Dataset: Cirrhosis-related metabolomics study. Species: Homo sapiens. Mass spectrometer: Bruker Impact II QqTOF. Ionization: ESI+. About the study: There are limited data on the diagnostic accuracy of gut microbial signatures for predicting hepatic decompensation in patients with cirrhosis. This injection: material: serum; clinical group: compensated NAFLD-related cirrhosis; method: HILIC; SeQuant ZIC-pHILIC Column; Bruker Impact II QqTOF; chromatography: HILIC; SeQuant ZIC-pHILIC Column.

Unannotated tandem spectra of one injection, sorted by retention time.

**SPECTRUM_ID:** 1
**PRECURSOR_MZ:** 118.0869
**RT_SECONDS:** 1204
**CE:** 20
# peak_mz intensity
118.0860 1.000

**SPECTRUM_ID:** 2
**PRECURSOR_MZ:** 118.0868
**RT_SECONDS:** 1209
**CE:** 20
# peak_mz intensity
118.0863 1.000

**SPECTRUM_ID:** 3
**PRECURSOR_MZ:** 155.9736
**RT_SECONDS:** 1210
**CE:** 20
# peak_mz intensity
98.9759 1.000

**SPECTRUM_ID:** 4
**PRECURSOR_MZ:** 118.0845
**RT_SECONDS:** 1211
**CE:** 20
# peak_mz intensity
118.0859 1.000
72.0808 0.345

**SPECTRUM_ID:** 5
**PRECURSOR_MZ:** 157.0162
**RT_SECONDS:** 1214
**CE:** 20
# peak_mz intensity
98.9756 1.000

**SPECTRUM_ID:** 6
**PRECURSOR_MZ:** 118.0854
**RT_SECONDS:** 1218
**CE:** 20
# peak_mz intensity
118.0858 1.000

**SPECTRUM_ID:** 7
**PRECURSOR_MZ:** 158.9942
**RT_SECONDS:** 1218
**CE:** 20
# peak_mz intensity
98.9757 1.000

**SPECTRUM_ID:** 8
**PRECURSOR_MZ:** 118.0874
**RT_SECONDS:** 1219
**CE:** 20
# peak_mz intensity
118.0863 1.000

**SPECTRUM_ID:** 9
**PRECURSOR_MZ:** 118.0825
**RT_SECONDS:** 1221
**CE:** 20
# peak_mz intensity
118.0864 1.000

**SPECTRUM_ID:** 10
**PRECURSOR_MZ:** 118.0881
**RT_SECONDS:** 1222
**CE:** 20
# peak_mz intensity
118.0861 1.000

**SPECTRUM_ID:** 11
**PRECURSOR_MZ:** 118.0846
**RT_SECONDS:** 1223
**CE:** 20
# peak_mz intensity
118.0855 1.000

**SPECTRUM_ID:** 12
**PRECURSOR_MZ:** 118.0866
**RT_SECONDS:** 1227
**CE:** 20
# peak_mz intensity
118.0856 1.000

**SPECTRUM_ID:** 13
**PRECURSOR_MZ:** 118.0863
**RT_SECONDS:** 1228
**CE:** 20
# peak_mz intensity
118.0870 1.000

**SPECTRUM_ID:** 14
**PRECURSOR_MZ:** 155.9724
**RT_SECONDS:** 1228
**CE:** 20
# peak_mz intensity
98.9756 1.000

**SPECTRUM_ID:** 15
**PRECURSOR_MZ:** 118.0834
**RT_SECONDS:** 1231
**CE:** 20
# peak_mz intensity
118.0860 1.000

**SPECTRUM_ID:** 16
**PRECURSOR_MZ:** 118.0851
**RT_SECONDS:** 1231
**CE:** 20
# peak_mz intensity
118.0860 1.000

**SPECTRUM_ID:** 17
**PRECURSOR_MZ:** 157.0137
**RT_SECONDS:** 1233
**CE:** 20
# peak_mz intensity
98.9748 1.000

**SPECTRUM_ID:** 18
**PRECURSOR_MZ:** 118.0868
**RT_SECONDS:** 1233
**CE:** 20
# peak_mz intensity
118.0866 1.000

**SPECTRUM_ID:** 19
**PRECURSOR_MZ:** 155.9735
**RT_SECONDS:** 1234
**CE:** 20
# peak_mz intensity
98.9752 1.000

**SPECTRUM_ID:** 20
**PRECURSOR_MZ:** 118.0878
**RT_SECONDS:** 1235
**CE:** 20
# peak_mz intensity
118.0860 1.000

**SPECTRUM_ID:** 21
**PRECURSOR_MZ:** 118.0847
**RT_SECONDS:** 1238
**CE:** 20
# peak_mz intensity
118.0852 1.000

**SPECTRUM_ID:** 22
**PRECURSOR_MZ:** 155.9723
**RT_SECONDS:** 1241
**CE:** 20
# peak_mz intensity
98.9751 1.000

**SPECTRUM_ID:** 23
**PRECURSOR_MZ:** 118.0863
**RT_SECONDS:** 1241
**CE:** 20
# peak_mz intensity
118.0855 1.000

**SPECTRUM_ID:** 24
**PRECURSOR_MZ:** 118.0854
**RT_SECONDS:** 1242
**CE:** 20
# peak_mz intensity
118.0857 1.000

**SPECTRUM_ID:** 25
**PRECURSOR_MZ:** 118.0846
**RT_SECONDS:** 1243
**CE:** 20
# peak_mz intensity
118.0859 1.000
72.0797 0.451

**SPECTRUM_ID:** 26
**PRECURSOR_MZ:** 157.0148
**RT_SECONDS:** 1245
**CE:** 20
# peak_mz intensity
98.9752 1.000

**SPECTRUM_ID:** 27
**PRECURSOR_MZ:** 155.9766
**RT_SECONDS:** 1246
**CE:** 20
# peak_mz intensity
98.9750 1.000

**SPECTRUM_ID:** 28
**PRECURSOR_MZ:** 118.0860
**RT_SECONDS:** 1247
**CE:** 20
# peak_mz intensity
118.0860 1.000

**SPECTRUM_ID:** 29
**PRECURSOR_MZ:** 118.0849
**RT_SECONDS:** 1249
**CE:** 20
# peak_mz intensity
118.0862 1.000

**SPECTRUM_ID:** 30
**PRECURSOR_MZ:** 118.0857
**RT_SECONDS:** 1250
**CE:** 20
# peak_mz intensity
118.0860 1.000

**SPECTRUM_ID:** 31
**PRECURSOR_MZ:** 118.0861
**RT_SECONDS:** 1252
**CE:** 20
# peak_mz intensity
118.0860 1.000

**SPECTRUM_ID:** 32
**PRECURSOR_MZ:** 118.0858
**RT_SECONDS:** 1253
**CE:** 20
# peak_mz intensity
118.0854 1.000

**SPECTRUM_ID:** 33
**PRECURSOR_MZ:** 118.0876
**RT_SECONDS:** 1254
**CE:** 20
# peak_mz intensity
118.0857 1.000

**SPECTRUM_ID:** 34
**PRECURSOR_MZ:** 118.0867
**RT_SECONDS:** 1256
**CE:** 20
# peak_mz intensity
118.0863 1.000

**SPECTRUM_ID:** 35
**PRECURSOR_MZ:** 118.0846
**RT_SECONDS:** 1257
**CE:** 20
# peak_mz intensity
118.0867 1.000

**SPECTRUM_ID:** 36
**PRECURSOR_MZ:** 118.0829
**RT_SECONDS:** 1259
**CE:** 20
# peak_mz intensity
118.0856 1.000

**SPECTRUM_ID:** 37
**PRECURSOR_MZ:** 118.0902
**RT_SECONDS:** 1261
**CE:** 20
# peak_mz intensity
118.0863 1.000

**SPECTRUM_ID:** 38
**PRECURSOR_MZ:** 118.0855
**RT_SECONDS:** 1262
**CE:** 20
# peak_mz intensity
118.0859 1.000

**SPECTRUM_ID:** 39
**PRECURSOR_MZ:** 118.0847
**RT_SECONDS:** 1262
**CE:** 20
# peak_mz intensity
118.0860 1.000

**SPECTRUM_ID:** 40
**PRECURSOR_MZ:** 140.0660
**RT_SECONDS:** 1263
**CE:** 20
# peak_mz intensity
83.0218 1.000

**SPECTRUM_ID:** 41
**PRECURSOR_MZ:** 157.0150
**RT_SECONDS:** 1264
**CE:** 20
# peak_mz intensity
98.9763 1.000

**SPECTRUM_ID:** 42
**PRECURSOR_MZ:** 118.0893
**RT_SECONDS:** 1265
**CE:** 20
# peak_mz intensity
118.0855 1.000

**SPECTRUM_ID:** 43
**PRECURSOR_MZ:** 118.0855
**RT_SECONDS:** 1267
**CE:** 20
# peak_mz intensity
118.0860 1.000

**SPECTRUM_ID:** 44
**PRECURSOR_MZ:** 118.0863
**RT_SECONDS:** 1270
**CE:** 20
# peak_mz intensity
118.0860 1.000

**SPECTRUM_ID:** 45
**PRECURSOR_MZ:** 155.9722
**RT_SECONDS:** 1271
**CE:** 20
# peak_mz intensity
98.9747 1.000

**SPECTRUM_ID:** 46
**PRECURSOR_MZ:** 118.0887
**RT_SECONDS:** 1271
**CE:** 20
# peak_mz intensity
118.0866 1.000

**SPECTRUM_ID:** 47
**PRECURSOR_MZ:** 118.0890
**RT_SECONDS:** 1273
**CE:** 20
# peak_mz intensity
118.0862 1.000

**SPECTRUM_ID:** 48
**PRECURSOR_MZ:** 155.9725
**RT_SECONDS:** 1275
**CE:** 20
# peak_mz intensity
98.9752 1.000

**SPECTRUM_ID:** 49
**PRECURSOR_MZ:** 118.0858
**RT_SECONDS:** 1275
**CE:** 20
# peak_mz intensity
118.0863 1.000

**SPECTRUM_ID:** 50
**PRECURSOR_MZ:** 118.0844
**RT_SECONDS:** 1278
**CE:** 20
# peak_mz intensity
118.0865 1.000

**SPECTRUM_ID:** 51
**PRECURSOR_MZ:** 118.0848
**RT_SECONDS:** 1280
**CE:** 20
# peak_mz intensity
118.0865 1.000

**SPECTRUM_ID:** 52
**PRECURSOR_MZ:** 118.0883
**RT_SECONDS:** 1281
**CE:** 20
# peak_mz intensity
118.0857 1.000

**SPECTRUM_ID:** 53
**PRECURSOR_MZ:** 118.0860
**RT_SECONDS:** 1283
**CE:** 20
# peak_mz intensity
118.0858 1.000

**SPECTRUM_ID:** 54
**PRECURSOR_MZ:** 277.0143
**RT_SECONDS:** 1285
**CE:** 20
# peak_mz intensity
98.9754 1.000
116.9857 0.278
175.0264 0.252

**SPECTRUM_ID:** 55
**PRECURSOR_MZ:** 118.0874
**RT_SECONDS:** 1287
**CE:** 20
# peak_mz intensity
118.0863 1.000

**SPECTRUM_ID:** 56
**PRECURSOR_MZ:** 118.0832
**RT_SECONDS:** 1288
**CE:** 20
# peak_mz intensity
118.0863 1.000

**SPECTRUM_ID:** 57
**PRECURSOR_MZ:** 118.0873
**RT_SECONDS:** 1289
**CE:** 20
# peak_mz intensity
118.0862 1.000

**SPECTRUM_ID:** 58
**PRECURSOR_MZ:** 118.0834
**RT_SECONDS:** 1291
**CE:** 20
# peak_mz intensity
118.0859 1.000

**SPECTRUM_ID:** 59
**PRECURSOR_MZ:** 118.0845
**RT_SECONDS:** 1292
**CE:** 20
# peak_mz intensity
118.0853 1.000

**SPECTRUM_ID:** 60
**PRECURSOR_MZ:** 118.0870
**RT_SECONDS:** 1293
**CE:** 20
# peak_mz intensity
118.0857 1.000

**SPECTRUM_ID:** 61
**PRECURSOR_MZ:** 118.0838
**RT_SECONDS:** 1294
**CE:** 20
# peak_mz intensity
118.0858 1.000

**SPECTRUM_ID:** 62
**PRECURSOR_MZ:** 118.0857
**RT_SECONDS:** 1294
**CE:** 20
# peak_mz intensity
118.0864 1.000

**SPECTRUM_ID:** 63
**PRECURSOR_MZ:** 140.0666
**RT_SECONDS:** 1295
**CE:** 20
# peak_mz intensity
83.0219 1.000

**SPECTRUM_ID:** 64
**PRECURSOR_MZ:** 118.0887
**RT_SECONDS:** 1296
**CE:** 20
# peak_mz intensity
118.0860 1.000

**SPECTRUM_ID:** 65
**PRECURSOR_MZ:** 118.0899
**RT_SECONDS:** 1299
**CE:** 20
# peak_mz intensity
118.0861 1.000

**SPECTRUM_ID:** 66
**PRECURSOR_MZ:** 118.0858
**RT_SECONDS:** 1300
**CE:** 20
# peak_mz intensity
118.0861 1.000

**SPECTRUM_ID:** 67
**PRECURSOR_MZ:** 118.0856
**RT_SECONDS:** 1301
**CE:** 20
# peak_mz intensity
118.0862 1.000

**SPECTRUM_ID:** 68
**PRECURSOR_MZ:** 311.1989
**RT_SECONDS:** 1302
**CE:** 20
# peak_mz intensity
311.1988 1.000

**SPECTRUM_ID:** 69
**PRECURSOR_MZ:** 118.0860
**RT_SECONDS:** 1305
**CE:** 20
# peak_mz intensity
118.0859 1.000

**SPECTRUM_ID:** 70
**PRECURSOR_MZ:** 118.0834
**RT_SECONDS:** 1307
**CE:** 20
# peak_mz intensity
118.0856 1.000

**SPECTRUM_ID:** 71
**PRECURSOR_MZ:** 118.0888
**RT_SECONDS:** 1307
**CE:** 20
# peak_mz intensity
118.0869 1.000

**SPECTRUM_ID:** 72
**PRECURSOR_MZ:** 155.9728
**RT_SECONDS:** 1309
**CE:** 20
# peak_mz intensity
98.9754 1.000

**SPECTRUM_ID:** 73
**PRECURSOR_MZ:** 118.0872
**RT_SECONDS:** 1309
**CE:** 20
# peak_mz intensity
118.0864 1.000

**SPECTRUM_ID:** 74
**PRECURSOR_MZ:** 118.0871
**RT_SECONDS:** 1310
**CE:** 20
# peak_mz intensity
118.0861 1.000

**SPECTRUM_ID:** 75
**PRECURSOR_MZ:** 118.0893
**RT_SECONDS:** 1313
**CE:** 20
# peak_mz intensity
118.0866 1.000

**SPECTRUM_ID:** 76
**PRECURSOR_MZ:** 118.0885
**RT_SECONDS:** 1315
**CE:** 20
# peak_mz intensity
118.0857 1.000

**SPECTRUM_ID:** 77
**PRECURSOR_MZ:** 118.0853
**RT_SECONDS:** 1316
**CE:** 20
# peak_mz intensity
118.0860 1.000

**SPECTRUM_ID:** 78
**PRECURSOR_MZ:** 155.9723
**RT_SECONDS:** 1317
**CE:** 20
# peak_mz intensity
98.9756 1.000

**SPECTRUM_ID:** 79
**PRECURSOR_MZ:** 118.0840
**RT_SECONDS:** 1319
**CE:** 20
# peak_mz intensity
118.0867 1.000

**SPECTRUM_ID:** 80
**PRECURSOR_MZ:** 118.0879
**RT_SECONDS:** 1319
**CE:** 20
# peak_mz intensity
118.0866 1.000

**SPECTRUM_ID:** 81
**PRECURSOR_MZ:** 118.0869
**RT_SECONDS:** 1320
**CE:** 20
# peak_mz intensity
118.0851 1.000

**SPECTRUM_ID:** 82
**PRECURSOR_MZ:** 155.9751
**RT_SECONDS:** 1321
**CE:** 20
# peak_mz intensity
98.9749 1.000

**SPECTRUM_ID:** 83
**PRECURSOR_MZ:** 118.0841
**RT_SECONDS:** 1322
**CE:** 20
# peak_mz intensity
118.0856 1.000

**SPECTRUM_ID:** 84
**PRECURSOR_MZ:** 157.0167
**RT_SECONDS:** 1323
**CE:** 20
# peak_mz intensity
98.9748 1.000

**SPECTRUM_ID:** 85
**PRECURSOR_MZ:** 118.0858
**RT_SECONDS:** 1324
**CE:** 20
# peak_mz intensity
118.0859 1.000

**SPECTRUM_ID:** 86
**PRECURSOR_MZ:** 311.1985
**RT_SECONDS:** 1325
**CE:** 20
# peak_mz intensity
311.2024 1.000

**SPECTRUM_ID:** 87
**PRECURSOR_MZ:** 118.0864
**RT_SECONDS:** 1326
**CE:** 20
# peak_mz intensity
118.0855 1.000
72.0806 0.344

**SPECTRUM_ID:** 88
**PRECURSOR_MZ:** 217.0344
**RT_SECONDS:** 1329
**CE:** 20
# peak_mz intensity
98.9748 1.000
116.9864 0.410

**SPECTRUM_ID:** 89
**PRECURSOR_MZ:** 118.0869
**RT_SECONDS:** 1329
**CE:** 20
# peak_mz intensity
118.0859 1.000

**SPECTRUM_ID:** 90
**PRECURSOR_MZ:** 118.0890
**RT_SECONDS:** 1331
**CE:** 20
# peak_mz intensity
118.0857 1.000

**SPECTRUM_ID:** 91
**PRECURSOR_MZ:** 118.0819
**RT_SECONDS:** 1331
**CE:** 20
# peak_mz intensity
118.0872 1.000
